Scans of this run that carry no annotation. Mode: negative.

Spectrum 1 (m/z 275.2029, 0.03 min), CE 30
67.9539, 61.08
77.1059, 71.92
103.9347, 69.97
106.0712, 83.01
135.1792, 76.46
177.7832, 100.00
190.9605, 76.95

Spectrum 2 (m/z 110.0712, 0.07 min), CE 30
59.8905, 90.87
72.9041, 100.00
93.8693, 97.12
98.1230, 96.96

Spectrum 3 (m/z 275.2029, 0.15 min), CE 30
52.0310, 29.96
55.3524, 40.82
55.7804, 48.07
57.3459, 30.52
67.6901, 33.62
79.9683, 35.13
82.0242, 38.50
91.4859, 100.00
229.5969, 36.94

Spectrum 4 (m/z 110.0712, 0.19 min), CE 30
57.0572, 84.08
58.1085, 89.81
60.5030, 76.08
77.7429, 100.00
93.9966, 95.12

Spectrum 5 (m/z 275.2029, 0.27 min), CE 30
91.4838, 100.00
91.6582, 49.49
99.6853, 54.44
120.7398, 45.36
125.9034, 45.43
180.6392, 54.79
192.7667, 46.63

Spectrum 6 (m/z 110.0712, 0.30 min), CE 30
55.6138, 100.00
100.6977, 81.64

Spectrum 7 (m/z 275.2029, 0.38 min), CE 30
51.4927, 43.73
55.3020, 45.87
55.3391, 37.77
57.9425, 52.00
59.4119, 39.23
60.7958, 45.92
91.4844, 100.00
98.0851, 54.00
116.9848, 51.37

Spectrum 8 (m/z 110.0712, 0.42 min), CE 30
64.3207, 88.53
67.4939, 99.17
70.7266, 100.00
82.5904, 97.66

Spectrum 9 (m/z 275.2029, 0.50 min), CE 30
89.0227, 48.41
98.0389, 19.65
102.0541, 26.64
124.0059, 73.14
128.0337, 100.00
146.0443, 69.92

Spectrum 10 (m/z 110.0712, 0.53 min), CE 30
54.9438, 85.06
55.3795, 100.00
79.7804, 87.65
81.6672, 92.29

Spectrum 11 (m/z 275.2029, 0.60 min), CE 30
57.9554, 10.61
89.0226, 18.04
102.0538, 12.93
116.9666, 12.23
124.0062, 55.13
128.0340, 100.00
146.0446, 66.70
155.8364, 16.20
245.0924, 13.95
268.0891, 14.16

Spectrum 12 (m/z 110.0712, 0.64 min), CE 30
66.0333, 100.00
91.4854, 97.07

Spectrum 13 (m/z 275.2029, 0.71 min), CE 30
128.0340, 100.00
130.9051, 11.78
146.0443, 60.64
182.9758, 13.96
198.2026, 14.53

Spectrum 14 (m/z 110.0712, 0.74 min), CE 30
68.5566, 84.57
105.8807, 100.00

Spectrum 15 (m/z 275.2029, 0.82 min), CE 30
63.4145, 24.60
91.4858, 59.81
126.4812, 34.96
128.0340, 100.00
145.6719, 29.74
146.0442, 57.62
178.5357, 29.00

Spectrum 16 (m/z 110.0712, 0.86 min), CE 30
56.0536, 52.10
63.0676, 54.49
66.0331, 100.00

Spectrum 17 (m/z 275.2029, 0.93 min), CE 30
89.0903, 35.89
128.0341, 100.00
133.9356, 34.45
146.0446, 87.65

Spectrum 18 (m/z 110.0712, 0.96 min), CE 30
50.9609, 89.79
68.9268, 100.00

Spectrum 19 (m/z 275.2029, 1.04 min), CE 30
93.9172, 54.35
125.9774, 59.03
128.0342, 100.00
146.0440, 75.54

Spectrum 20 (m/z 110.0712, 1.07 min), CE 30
66.0332, 100.00
67.8912, 75.58
79.9338, 77.33

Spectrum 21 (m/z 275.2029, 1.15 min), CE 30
50.0294, 32.20
51.1344, 31.93
53.7879, 34.45
66.1253, 41.53
85.6548, 51.03
91.4860, 86.38
125.4899, 48.27
128.0342, 100.00
239.5715, 46.48
263.4042, 41.41

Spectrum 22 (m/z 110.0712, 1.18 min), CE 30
51.7738, 100.00
53.0789, 74.22
54.1694, 82.29
55.3696, 74.12
56.6094, 84.92
63.1585, 82.34
63.1872, 86.66
67.4360, 100.00
84.6900, 98.47

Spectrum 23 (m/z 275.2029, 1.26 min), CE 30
52.9067, 26.34
54.0808, 31.10
92.0694, 33.40
115.0877, 29.54
128.0334, 100.00
159.0094, 37.82

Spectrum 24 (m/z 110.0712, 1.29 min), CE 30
64.0051, 89.19
84.2120, 78.24
91.1654, 91.69
91.2008, 80.15
92.4195, 75.26
107.6828, 100.00

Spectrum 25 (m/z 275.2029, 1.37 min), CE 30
51.8683, 35.38
52.4155, 36.87
56.1995, 38.11
62.4523, 33.98
83.1794, 43.68
91.4861, 100.00
97.7170, 39.60
101.6766, 47.51
128.0334, 97.71
146.0444, 51.61
201.7317, 45.53

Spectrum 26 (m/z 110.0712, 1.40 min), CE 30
60.0310, 89.18
96.0830, 94.78
103.9971, 100.00

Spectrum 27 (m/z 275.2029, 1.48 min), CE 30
121.1175, 29.25
128.0341, 100.00
146.0442, 42.92
180.0177, 30.62
183.7990, 32.18
263.7733, 33.18

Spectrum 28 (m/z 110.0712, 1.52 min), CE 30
66.0334, 93.94
95.9475, 92.48
98.0244, 100.00

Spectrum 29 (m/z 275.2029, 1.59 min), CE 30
65.0399, 26.71
128.0336, 100.00
146.0448, 59.23
187.1773, 31.10
226.2440, 27.73

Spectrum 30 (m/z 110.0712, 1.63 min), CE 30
53.6329, 85.48
63.5621, 85.32
70.5039, 95.02
73.7728, 86.29
83.5646, 99.24
99.8070, 100.00

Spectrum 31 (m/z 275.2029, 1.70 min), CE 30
66.0273, 45.48
95.8990, 58.25
102.0540, 54.30
108.9971, 52.25
128.0332, 100.00
146.0449, 61.28

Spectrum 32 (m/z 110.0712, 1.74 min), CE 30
65.0067, 86.56
67.0361, 87.44
73.9794, 100.00

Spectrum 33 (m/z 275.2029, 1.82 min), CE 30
68.9805, 83.98
97.8977, 100.00
128.0335, 87.65
233.0510, 85.60

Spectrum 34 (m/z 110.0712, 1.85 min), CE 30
50.4844, 72.28
53.0679, 73.70
55.8210, 78.96
56.8859, 79.58
60.8492, 79.52
89.2762, 85.27
94.3757, 100.00

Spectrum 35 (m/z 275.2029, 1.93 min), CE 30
63.4829, 49.76
65.3178, 61.82
66.4394, 50.15
91.4839, 100.00
104.5587, 65.04
128.0338, 86.91
147.2493, 54.49
160.5892, 59.67
178.6121, 65.48
178.6283, 64.26
229.3427, 59.77

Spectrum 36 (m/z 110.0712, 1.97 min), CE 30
52.5829, 78.47
56.1216, 84.67
62.8427, 89.70
69.8364, 91.85
70.4282, 100.00
78.9255, 87.55
88.0309, 98.93

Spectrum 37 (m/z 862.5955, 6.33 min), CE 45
65.0721, 61.87
75.9861, 65.09
90.9856, 70.26
97.9334, 62.84
106.8859, 67.09
329.8709, 69.78
505.1517, 72.71
644.2440, 100.00
687.6748, 86.23

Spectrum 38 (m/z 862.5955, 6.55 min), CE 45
79.1694, 11.79
91.4849, 100.00
94.6633, 12.56
345.4688, 13.38
808.5670, 17.83

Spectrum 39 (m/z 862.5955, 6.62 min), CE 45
61.9338, 96.24
128.8834, 81.64
240.9258, 96.29
266.3139, 100.00

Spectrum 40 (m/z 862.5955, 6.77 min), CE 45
78.9571, 100.00
99.9117, 67.68
120.8386, 73.39
305.2268, 62.26
531.8209, 94.82
608.4952, 83.98
696.8141, 84.57

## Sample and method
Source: Homo sapiens
Instrument: Thermo LTQ XL
Study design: Lipidomic profiling of lung tissue from non-small cell lung cancer patients (adenocarcinoma and squamous cell carcinoma) to find discriminant lipids. Tumor tissue was compared with paired adjacent and distant normal tissue, with discovery and validation sets.
Material: lung tissue
Sample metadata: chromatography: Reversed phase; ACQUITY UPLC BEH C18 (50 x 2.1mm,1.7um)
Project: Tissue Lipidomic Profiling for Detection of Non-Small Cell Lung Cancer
